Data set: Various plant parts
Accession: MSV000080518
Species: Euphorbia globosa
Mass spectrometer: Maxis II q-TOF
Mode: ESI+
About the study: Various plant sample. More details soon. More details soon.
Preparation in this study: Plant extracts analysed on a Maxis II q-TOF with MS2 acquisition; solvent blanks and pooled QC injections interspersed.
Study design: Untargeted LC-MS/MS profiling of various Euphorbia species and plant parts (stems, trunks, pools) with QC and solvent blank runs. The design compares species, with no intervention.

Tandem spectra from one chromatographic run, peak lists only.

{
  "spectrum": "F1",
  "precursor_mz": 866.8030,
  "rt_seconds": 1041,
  "mz_array": [425.379, 442.405, 426.382, 407.367, 443.407, 408.371, 203.180, 195.175, 177.165, 427.384, 189.164, 217.196, 444.409, 231.210, 205.195, 221.189, 229.196],
  "intensity_array": [100, 33, 32, 17, 11, 5, 5, 5, 4, 4, 4, 2, 2, 2, 1, 1, 1]
}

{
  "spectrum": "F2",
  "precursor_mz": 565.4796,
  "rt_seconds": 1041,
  "mz_array": [191.180, 425.377, 327.337, 299.306, 217.196, 426.379, 547.442, 192.185, 203.181, 282.284, 281.297, 309.326, 147.117, 189.162, 149.132, 201.167, 235.206, 109.100],
  "intensity_array": [100, 61, 20, 20, 19, 19, 13, 13, 12, 12, 11, 11, 9, 8, 7, 7, 7, 6]
}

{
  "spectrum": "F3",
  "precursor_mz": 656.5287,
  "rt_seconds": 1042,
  "mz_array": [225.077, 467.336, 226.079, 337.202, 468.340, 197.082, 355.211, 179.072, 207.067, 151.074, 338.204, 243.088, 227.081, 282.131, 469.341, 397.223, 356.218, 409.384],
  "intensity_array": [100, 26, 13, 8, 7, 7, 4, 4, 3, 3, 2, 2, 2, 1, 1, 1, 1, 1]
}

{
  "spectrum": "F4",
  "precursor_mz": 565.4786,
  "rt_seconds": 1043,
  "mz_array": [191.180, 425.377, 299.305, 327.338, 426.381, 217.196, 282.279, 547.437, 192.183, 310.311, 281.294, 203.180, 309.325, 235.205, 548.439, 127.111, 407.365, 233.191],
  "intensity_array": [100, 62, 25, 22, 21, 20, 20, 17, 15, 14, 14, 11, 10, 9, 8, 8, 7, 7]
}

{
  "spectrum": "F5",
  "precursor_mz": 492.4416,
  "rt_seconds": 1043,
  "mz_array": [475.399, 476.400, 477.401, 457.388, 135.030, 458.393, 171.014, 223.120, 490.416, 239.113, 136.032, 137.035, 474.414, 473.412, 89.025, 449.365, 475.295, 360.278],
  "intensity_array": [100, 35, 14, 8, 6, 5, 4, 3, 2, 2, 2, 2, 2, 2, 2, 2, 2, 2]
}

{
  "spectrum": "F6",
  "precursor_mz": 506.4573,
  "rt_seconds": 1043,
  "mz_array": [489.415, 490.418, 491.414, 471.406, 472.411, 83.022, 475.403, 237.130, 492.415, 476.402, 474.410, 447.365],
  "intensity_array": [100, 43, 13, 8, 4, 3, 3, 2, 2, 2, 1, 1]
}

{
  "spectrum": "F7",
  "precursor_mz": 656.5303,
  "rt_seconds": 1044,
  "mz_array": [225.077, 467.337, 226.080, 468.340, 337.199, 197.081, 355.212, 179.071, 207.066, 151.075, 243.087, 227.083, 338.206],
  "intensity_array": [100, 24, 13, 6, 6, 5, 4, 4, 3, 2, 2, 2, 1]
}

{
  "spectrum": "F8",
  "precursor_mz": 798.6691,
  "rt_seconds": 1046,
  "mz_array": [636.593, 637.596, 618.581, 638.598, 619.585, 282.279, 620.591, 247.241, 354.334, 264.269, 121.102],
  "intensity_array": [100, 50, 19, 10, 8, 3, 1, 1, 1, 1, 1]
}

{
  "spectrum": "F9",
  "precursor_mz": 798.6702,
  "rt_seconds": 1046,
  "mz_array": [636.593, 637.596, 618.581, 638.598, 619.585, 282.281, 636.684, 620.585],
  "intensity_array": [100, 44, 16, 9, 7, 3, 2, 2]
}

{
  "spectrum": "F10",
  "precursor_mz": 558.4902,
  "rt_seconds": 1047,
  "mz_array": [187.061, 169.050, 299.184, 188.063, 113.132, 170.053, 141.054, 411.313, 300.187, 541.445, 412.315, 542.443, 171.054, 430.329],
  "intensity_array": [100, 89, 23, 13, 7, 7, 7, 6, 4, 3, 2, 1, 1, 1]
}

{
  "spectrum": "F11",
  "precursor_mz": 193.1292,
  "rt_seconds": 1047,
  "mz_array": [133.064, 175.112, 147.117, 105.068, 107.086, 119.085, 107.049, 148.120, 134.066, 109.100, 119.049, 93.069, 151.073, 147.082, 91.053, 111.079, 157.102, 175.152],
  "intensity_array": [100, 69, 64, 22, 17, 17, 11, 10, 10, 9, 8, 7, 5, 5, 5, 5, 5, 5]
}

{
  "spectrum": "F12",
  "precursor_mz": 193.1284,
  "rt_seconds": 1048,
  "mz_array": [133.065, 175.112, 147.118, 105.069, 107.086, 91.055, 119.085, 176.115, 107.050, 109.099, 134.067, 151.075, 119.047, 79.052, 93.070, 133.097, 120.083, 137.063],
  "intensity_array": [100, 79, 52, 21, 19, 12, 11, 11, 8, 7, 6, 6, 6, 5, 4, 4, 3, 3]
}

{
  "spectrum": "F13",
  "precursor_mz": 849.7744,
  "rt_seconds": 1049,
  "mz_array": [425.378, 426.382, 407.368, 299.275, 408.372, 163.149, 231.212, 177.164, 203.180, 245.229, 205.198, 427.387, 217.195, 219.213, 175.152, 195.176, 409.376, 191.184],
  "intensity_array": [100, 29, 24, 7, 6, 6, 6, 5, 4, 4, 4, 4, 3, 2, 2, 2, 2, 2]
}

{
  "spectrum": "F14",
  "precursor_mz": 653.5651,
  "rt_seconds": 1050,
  "mz_array": [264.124, 282.134, 225.076, 280.118, 262.108, 243.087, 265.126, 355.210, 394.257, 467.337, 283.137, 281.122, 392.243, 192.139, 207.066, 263.112, 190.123, 504.368],
  "intensity_array": [100, 61, 50, 39, 28, 17, 17, 14, 14, 10, 9, 9, 8, 6, 6, 5, 4, 4]
}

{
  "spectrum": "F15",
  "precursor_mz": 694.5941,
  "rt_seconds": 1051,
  "mz_array": [409.381, 397.382, 191.181, 694.585, 177.163, 410.388, 217.199, 88.080, 411.386, 175.149, 189.170, 133.100, 204.184, 219.208, 95.086, 135.115, 81.069, 121.104],
  "intensity_array": [100, 79, 54, 43, 39, 34, 30, 29, 29, 25, 25, 22, 19, 18, 18, 17, 17, 17]
}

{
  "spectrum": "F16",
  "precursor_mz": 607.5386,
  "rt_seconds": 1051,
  "mz_array": [409.384, 191.181, 410.384, 441.371, 217.197, 205.196, 259.243, 177.166, 231.212, 95.086, 149.134, 109.100, 137.133, 203.179, 189.162, 271.242, 133.100, 245.227],
  "intensity_array": [100, 48, 20, 15, 12, 12, 10, 9, 9, 7, 7, 7, 7, 6, 6, 5, 5, 5]
}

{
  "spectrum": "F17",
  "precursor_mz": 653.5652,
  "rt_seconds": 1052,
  "mz_array": [264.124, 282.134, 225.076, 280.118, 262.108, 265.126, 394.259, 283.137, 243.086, 192.141, 355.212, 392.243, 281.121, 467.334, 190.124, 504.368, 395.262, 236.131],
  "intensity_array": [100, 64, 26, 23, 20, 17, 14, 10, 9, 9, 7, 6, 5, 5, 4, 3, 3, 3]
}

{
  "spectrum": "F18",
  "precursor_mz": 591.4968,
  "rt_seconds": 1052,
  "mz_array": [191.180, 425.378, 217.196, 192.183, 426.382, 203.180, 109.101, 147.116, 133.103, 107.048, 149.131, 407.368, 149.097, 135.117, 233.191, 121.101, 127.111, 95.085],
  "intensity_array": [100, 54, 21, 17, 15, 13, 9, 9, 8, 8, 7, 7, 6, 6, 6, 6, 6, 6]
}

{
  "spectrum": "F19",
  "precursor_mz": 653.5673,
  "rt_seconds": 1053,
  "mz_array": [264.124, 282.135, 265.127, 394.259, 283.137, 280.118, 192.139, 225.076, 262.107, 395.261, 190.123, 506.384, 236.131, 163.113, 243.086, 392.243, 355.212, 467.337],
  "intensity_array": [100, 69, 18, 15, 12, 8, 7, 7, 5, 4, 4, 3, 3, 3, 3, 3, 3, 2]
}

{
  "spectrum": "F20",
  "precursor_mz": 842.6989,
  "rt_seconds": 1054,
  "mz_array": [680.619, 681.621, 662.609, 682.624, 663.611, 280.265, 644.596, 262.254, 424.381, 298.274, 664.616, 263.239],
  "intensity_array": [100, 47, 13, 11, 5, 3, 2, 2, 2, 1, 1, 1]
}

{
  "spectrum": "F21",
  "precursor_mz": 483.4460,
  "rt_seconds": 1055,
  "mz_array": [425.378, 426.380, 407.367, 231.211, 163.148, 177.163, 299.276, 481.551, 245.224, 195.177, 442.408, 207.174, 232.213, 408.364, 409.385, 203.185, 175.149, 427.388],
  "intensity_array": [100, 23, 19, 13, 12, 10, 8, 7, 7, 7, 6, 4, 4, 4, 4, 3, 3, 3]
}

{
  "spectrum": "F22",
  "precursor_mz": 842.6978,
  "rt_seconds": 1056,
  "mz_array": [680.620, 681.622, 662.609, 682.625, 663.609, 280.265, 262.253, 424.381, 644.594, 263.242, 645.594, 298.274],
  "intensity_array": [100, 45, 12, 9, 5, 3, 2, 2, 2, 1, 1, 1]
}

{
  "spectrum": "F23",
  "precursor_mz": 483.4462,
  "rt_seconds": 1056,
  "mz_array": [425.378, 407.368, 163.148, 426.382, 231.209, 245.227, 177.166, 299.281, 203.180, 195.175, 225.149, 481.550, 442.406, 408.369, 109.101, 217.196, 232.215, 147.116],
  "intensity_array": [100, 30, 19, 19, 12, 8, 8, 6, 6, 6, 5, 5, 4, 4, 4, 3, 3, 3]
}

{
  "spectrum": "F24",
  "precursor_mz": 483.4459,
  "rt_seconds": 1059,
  "mz_array": [481.553, 425.377, 480.546, 225.149, 426.379, 163.149, 407.377, 231.213, 467.404, 409.378, 191.183, 299.273, 149.132, 483.445, 161.132, 408.370, 177.165, 226.150],
  "intensity_array": [100, 24, 11, 6, 6, 6, 6, 5, 4, 3, 3, 3, 3, 2, 2, 2, 2, 2]
}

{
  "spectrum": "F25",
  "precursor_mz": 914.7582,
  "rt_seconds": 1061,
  "mz_array": [734.665, 735.668, 716.655, 896.716, 717.660, 736.670, 897.723, 409.384, 718.657, 243.212, 278.253, 898.720, 410.394, 279.234],
  "intensity_array": [100, 54, 17, 14, 10, 9, 8, 3, 2, 2, 1, 1, 1, 1]
}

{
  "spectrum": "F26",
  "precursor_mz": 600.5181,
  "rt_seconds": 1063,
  "mz_array": [191.180, 425.379, 426.382, 217.196, 443.389, 192.183, 203.180, 235.207, 149.133, 565.463, 407.368, 135.116, 233.190, 205.196, 427.382, 133.101, 127.112, 163.149],
  "intensity_array": [100, 83, 28, 20, 15, 14, 12, 9, 8, 8, 8, 6, 6, 6, 5, 5, 5, 5]
}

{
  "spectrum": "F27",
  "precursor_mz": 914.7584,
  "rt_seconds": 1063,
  "mz_array": [734.666, 735.669, 716.659, 896.720, 736.674, 717.662, 897.726, 409.385, 197.083, 737.679, 278.247, 338.340, 898.725, 261.219, 279.227, 735.814, 125.136, 735.758],
  "intensity_array": [100, 51, 17, 15, 9, 8, 7, 2, 2, 1, 1, 1, 1, 1, 1, 1, 1, 1]
}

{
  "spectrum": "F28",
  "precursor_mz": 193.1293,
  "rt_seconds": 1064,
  "mz_array": [133.064, 175.112, 147.117, 105.069, 119.086, 107.084, 109.104, 107.048, 133.098, 134.068, 165.129, 147.087, 151.081, 108.088, 176.113, 93.072, 148.085, 111.045],
  "intensity_array": [100, 70, 51, 21, 17, 10, 8, 7, 6, 5, 5, 5, 5, 4, 4, 3, 3, 3]
}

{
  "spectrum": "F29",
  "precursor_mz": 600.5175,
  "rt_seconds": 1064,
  "mz_array": [191.180, 425.378, 426.382, 217.196, 443.388, 192.183, 565.459, 407.368, 203.181, 189.164, 149.132, 235.206, 233.191, 205.194, 135.118, 444.392, 163.148, 95.085],
  "intensity_array": [100, 95, 33, 20, 20, 16, 11, 10, 9, 8, 8, 8, 7, 7, 7, 6, 6, 5]
}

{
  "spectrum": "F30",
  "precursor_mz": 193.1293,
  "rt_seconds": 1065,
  "mz_array": [133.064, 175.112, 147.116, 105.070, 176.118, 107.049, 107.084, 119.084, 134.067, 119.047, 109.098, 91.054, 95.085, 151.077, 135.084, 146.075, 166.079, 133.097],
  "intensity_array": [100, 81, 68, 42, 22, 16, 14, 13, 13, 11, 9, 8, 6, 6, 5, 5, 5, 4]
}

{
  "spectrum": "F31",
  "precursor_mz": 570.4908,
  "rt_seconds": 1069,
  "mz_array": [199.061, 181.051, 311.186, 200.065, 109.064, 182.054, 312.189, 423.311, 409.381, 153.055, 137.059, 113.132, 553.443, 71.085, 410.386, 183.055, 201.069, 424.314],
  "intensity_array": [100, 89, 21, 12, 10, 9, 4, 4, 4, 4, 4, 3, 2, 2, 2, 1, 1, 1]
}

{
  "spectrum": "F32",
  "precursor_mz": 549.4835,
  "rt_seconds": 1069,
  "mz_array": [191.180, 409.382, 219.212, 410.385, 217.196, 109.100, 149.133, 123.081, 192.183, 163.150, 203.180, 95.085, 205.194, 189.166, 135.116, 123.117, 411.366, 121.100],
  "intensity_array": [100, 53, 20, 17, 16, 16, 16, 15, 15, 14, 13, 13, 12, 10, 10, 10, 6, 5]
}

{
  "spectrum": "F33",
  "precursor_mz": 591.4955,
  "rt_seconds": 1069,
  "mz_array": [191.180, 425.376, 217.196, 192.183, 426.382, 149.134, 121.101, 203.180, 135.116, 109.100, 233.189, 205.194, 189.165, 107.049, 409.381, 175.149, 133.100, 235.206],
  "intensity_array": [100, 44, 19, 16, 14, 10, 9, 9, 8, 7, 7, 7, 7, 6, 6, 6, 5, 5]
}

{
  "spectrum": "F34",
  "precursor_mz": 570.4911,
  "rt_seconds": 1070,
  "mz_array": [199.061, 181.051, 311.186, 200.064, 182.054, 109.064, 423.311, 312.189, 153.056, 553.447, 409.383, 137.061, 113.133, 410.388, 201.064, 71.085, 424.314],
  "intensity_array": [100, 82, 22, 11, 9, 8, 5, 5, 3, 3, 3, 3, 2, 2, 1, 1, 1]
}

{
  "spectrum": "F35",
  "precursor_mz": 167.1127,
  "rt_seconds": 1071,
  "mz_array": [107.048, 121.102, 167.114, 149.096, 93.069, 79.054, 111.044, 81.072, 131.086, 122.103, 125.060, 125.088, 97.067, 105.068, 107.084, 99.083, 94.072, 83.048],
  "intensity_array": [100, 95, 94, 89, 71, 67, 46, 38, 31, 24, 22, 21, 18, 18, 17, 14, 13, 13]
}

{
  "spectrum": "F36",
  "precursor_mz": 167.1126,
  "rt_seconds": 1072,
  "mz_array": [107.049, 121.102, 111.044, 149.094, 79.053, 93.070, 131.084, 125.061, 124.089, 121.064, 81.069, 108.050, 83.049, 80.059, 93.041, 122.104, 98.066, 126.064],
  "intensity_array": [100, 75, 63, 57, 50, 46, 28, 21, 17, 17, 15, 13, 13, 9, 8, 7, 7, 7]
}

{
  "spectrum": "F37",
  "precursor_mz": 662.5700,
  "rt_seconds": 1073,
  "mz_array": [88.075, 276.124, 294.133, 204.137, 643.587, 644.588, 89.078, 409.381, 109.103, 406.263, 171.016, 645.606, 391.304, 147.113, 266.139, 518.389, 410.386, 202.121],
  "intensity_array": [100, 52, 41, 13, 11, 8, 6, 4, 4, 4, 3, 3, 2, 2, 2, 1, 1, 1]
}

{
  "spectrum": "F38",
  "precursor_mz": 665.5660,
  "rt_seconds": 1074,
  "mz_array": [276.124, 294.134, 204.139, 277.128, 88.075, 295.137, 406.257, 518.381, 205.142, 202.126, 407.263, 121.064, 250.144, 248.130, 174.126, 648.511, 266.141, 278.132],
  "intensity_array": [100, 91, 21, 16, 13, 13, 12, 4, 4, 3, 3, 2, 2, 2, 2, 2, 2, 2]
}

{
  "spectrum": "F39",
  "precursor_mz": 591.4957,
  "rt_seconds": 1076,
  "mz_array": [191.180, 425.378, 217.195, 426.381, 409.381, 192.183, 203.179, 189.164, 149.133, 135.117, 205.196, 147.117, 121.101, 161.132, 233.191, 235.205, 109.099, 407.368],
  "intensity_array": [100, 52, 22, 16, 16, 15, 10, 9, 9, 8, 7, 7, 7, 6, 6, 6, 6, 5]
}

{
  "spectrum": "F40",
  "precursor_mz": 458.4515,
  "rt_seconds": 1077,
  "mz_array": [191.180, 423.399, 441.409, 163.149, 424.402, 203.180, 149.133, 219.211, 233.227, 192.183, 189.164, 109.101, 177.164, 123.117, 442.412, 95.085, 135.117, 205.195],
  "intensity_array": [100, 68, 39, 26, 25, 21, 20, 20, 20, 16, 16, 15, 15, 14, 13, 12, 10, 9]
}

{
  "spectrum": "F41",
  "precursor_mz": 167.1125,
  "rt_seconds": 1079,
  "mz_array": [107.049, 121.101, 93.069, 149.096, 79.054, 131.086, 111.044, 81.069, 125.059, 97.064, 107.086, 139.110, 83.048, 93.033, 95.084, 122.104, 121.065, 80.056],
  "intensity_array": [100, 71, 49, 47, 45, 29, 29, 21, 15, 12, 9, 7, 6, 6, 6, 5, 5, 4]
}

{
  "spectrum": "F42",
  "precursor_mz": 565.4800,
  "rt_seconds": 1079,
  "mz_array": [191.180, 425.378, 217.195, 426.381, 547.437, 407.367, 192.183, 203.180, 409.382, 149.132, 189.163, 95.085, 548.442, 235.205, 135.117, 133.101, 161.133, 177.164],
  "intensity_array": [100, 74, 24, 21, 14, 14, 13, 12, 10, 10, 8, 8, 8, 7, 7, 6, 6, 6]
}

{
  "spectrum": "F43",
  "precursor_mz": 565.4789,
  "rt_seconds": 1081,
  "mz_array": [191.180, 425.378, 426.380, 217.196, 192.184, 407.366, 203.180, 189.164, 149.132, 95.085, 135.116, 177.164, 235.205, 133.101, 163.148, 233.191, 201.164, 109.102],
  "intensity_array": [100, 70, 24, 21, 16, 13, 12, 9, 7, 7, 7, 6, 6, 6, 6, 6, 6, 5]
}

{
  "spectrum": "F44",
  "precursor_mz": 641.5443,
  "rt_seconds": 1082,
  "mz_array": [143.106, 425.376, 191.180, 409.383, 598.467, 217.194, 443.384, 125.095, 107.083, 133.101, 601.483, 203.178, 616.473, 192.184, 137.131, 109.099, 314.294, 175.149],
  "intensity_array": [100, 98, 93, 37, 37, 34, 24, 23, 23, 22, 21, 17, 16, 15, 14, 13, 13, 12]
}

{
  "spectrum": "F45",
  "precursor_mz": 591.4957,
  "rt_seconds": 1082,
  "mz_array": [191.180, 425.377, 217.196, 426.382, 203.178, 149.132, 192.184, 121.101, 133.101, 409.380, 235.204, 189.163, 407.368, 233.189, 135.116, 161.131, 123.116, 149.098],
  "intensity_array": [100, 59, 21, 15, 14, 11, 10, 9, 8, 8, 8, 8, 7, 7, 7, 7, 6, 6]
}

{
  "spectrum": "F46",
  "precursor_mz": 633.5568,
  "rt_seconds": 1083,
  "mz_array": [409.383, 410.386, 167.108, 229.193, 137.132, 191.178, 203.180, 601.491, 109.101, 219.213, 205.195, 121.099, 123.119, 217.198, 337.271, 177.163, 257.229, 335.258],
  "intensity_array": [100, 24, 11, 10, 9, 8, 7, 6, 6, 6, 6, 5, 5, 4, 4, 4, 4, 4]
}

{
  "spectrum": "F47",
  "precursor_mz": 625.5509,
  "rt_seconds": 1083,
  "mz_array": [409.383, 410.383, 205.197, 203.179, 191.183, 109.100, 217.195, 133.101, 230.206, 411.389, 425.384, 177.165, 123.114, 137.131, 163.151, 220.215, 219.212, 229.202],
  "intensity_array": [100, 28, 17, 14, 13, 10, 10, 10, 9, 9, 8, 8, 8, 7, 7, 7, 7, 6]
}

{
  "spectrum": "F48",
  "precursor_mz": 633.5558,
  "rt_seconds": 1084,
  "mz_array": [409.383, 410.387, 177.162, 167.109, 219.213, 229.197, 191.180, 203.179, 205.198, 337.272, 335.259, 121.102, 217.193, 189.166, 601.486, 109.100, 259.241, 95.085],
  "intensity_array": [100, 16, 12, 12, 12, 11, 10, 10, 9, 9, 8, 8, 7, 7, 5, 5, 5, 4]
}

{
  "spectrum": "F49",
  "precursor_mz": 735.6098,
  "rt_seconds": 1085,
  "mz_array": [521.395, 391.259, 522.397, 605.448, 409.268, 392.264, 623.456, 606.462, 410.279, 651.532, 523.401, 633.520, 652.530, 716.623, 297.146, 279.131, 363.192, 363.261],
  "intensity_array": [100, 64, 33, 25, 21, 14, 10, 9, 7, 6, 6, 5, 4, 4, 4, 4, 3, 3]
}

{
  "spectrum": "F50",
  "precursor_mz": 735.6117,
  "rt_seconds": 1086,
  "mz_array": [521.394, 391.257, 522.397, 605.451, 392.262, 409.267, 606.455, 623.466, 523.405, 577.455, 410.274, 651.522, 633.534, 363.269, 279.137, 493.399, 607.447, 716.629],
  "intensity_array": [100, 59, 33, 19, 17, 14, 12, 10, 8, 6, 6, 6, 4, 4, 4, 3, 3, 3]
}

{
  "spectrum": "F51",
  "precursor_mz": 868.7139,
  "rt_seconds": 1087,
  "mz_array": [706.634, 707.638, 688.621, 708.640, 689.626, 279.235, 706.760, 690.624, 278.249, 709.636, 261.222, 243.210, 362.161, 95.084, 436.232],
  "intensity_array": [100, 42, 14, 10, 4, 2, 2, 2, 2, 1, 1, 1, 1, 1, 1]
}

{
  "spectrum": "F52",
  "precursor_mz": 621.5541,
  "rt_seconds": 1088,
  "mz_array": [409.383, 149.135, 195.138, 423.397, 137.138, 123.116, 177.124, 191.183, 217.201, 203.182, 523.234, 177.161, 219.210, 205.193, 109.100, 81.069, 313.287, 426.389],
  "intensity_array": [100, 28, 23, 22, 21, 20, 20, 19, 18, 17, 16, 15, 12, 12, 12, 11, 11, 11]
}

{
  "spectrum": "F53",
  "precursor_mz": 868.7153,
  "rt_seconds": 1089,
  "mz_array": [706.635, 707.637, 688.622, 708.639, 689.629, 436.228, 278.246, 261.220, 362.158, 279.156, 243.211, 678.481, 296.255, 690.629, 509.304, 279.233, 380.165, 123.077],
  "intensity_array": [100, 45, 17, 8, 7, 3, 2, 2, 2, 2, 1, 1, 1, 1, 1, 1, 1, 1]
}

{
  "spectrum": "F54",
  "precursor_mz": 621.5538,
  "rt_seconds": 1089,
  "mz_array": [195.137, 409.380, 423.399, 177.124, 135.120, 177.168, 109.100, 191.176, 137.134, 523.222, 424.404, 203.181, 524.237, 149.130, 95.084, 410.382, 163.151, 285.259],
  "intensity_array": [100, 100, 69, 64, 63, 53, 50, 44, 42, 39, 29, 28, 27, 26, 24, 24, 24, 23]
}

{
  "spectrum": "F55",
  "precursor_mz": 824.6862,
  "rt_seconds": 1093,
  "mz_array": [806.648, 644.596, 807.653, 645.600, 262.252, 626.586, 627.593, 808.655, 662.606, 646.604, 245.227, 663.616, 263.254, 233.224, 280.265, 614.589, 628.593, 382.370],
  "intensity_array": [100, 99, 50, 49, 37, 27, 16, 12, 9, 8, 5, 5, 5, 4, 4, 4, 4, 2]
}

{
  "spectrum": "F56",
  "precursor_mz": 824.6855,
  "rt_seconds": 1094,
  "mz_array": [806.648, 644.597, 807.652, 645.601, 262.254, 626.587, 627.589, 808.657, 646.611, 662.605, 263.256, 628.599, 280.261, 245.227, 663.608, 233.229, 95.086, 614.587],
  "intensity_array": [100, 98, 57, 45, 38, 27, 13, 12, 9, 8, 7, 7, 6, 4, 3, 3, 3, 3]
}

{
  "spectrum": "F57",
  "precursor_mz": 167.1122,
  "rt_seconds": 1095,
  "mz_array": [107.048, 121.101, 149.096, 79.054, 111.044, 81.070, 93.068, 97.064, 125.060, 139.113, 131.087, 108.052, 124.087, 107.084, 132.089, 83.047, 105.075, 150.100],
  "intensity_array": [100, 97, 86, 73, 48, 41, 32, 30, 21, 21, 18, 15, 14, 14, 14, 12, 11, 11]
}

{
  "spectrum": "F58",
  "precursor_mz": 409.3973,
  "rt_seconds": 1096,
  "mz_array": [219.211, 191.180, 109.101, 205.195, 149.132, 163.148, 95.085, 123.116, 137.132, 203.179, 177.164, 217.195, 220.214, 189.164, 135.116, 231.211, 192.183, 121.101],
  "intensity_array": [100, 74, 52, 51, 44, 41, 35, 32, 25, 24, 20, 19, 16, 16, 14, 13, 13, 9]
}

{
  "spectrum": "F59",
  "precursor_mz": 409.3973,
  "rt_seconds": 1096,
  "mz_array": [219.211, 191.180, 205.195, 109.101, 163.148, 149.132, 95.085, 123.117, 137.133, 203.180, 177.163, 217.195, 220.214, 189.164, 135.116, 231.211, 192.183, 179.179],
  "intensity_array": [100, 74, 45, 44, 41, 40, 32, 25, 25, 22, 19, 18, 18, 14, 14, 13, 12, 9]
}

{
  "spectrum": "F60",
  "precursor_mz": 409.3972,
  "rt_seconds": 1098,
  "mz_array": [219.211, 191.180, 109.101, 205.196, 149.132, 163.148, 95.085, 123.116, 137.132, 203.180, 177.164, 220.214, 217.195, 231.211, 189.164, 135.117, 192.183, 179.179],
  "intensity_array": [100, 69, 53, 50, 48, 42, 38, 29, 26, 25, 21, 19, 18, 17, 14, 14, 11, 10]
}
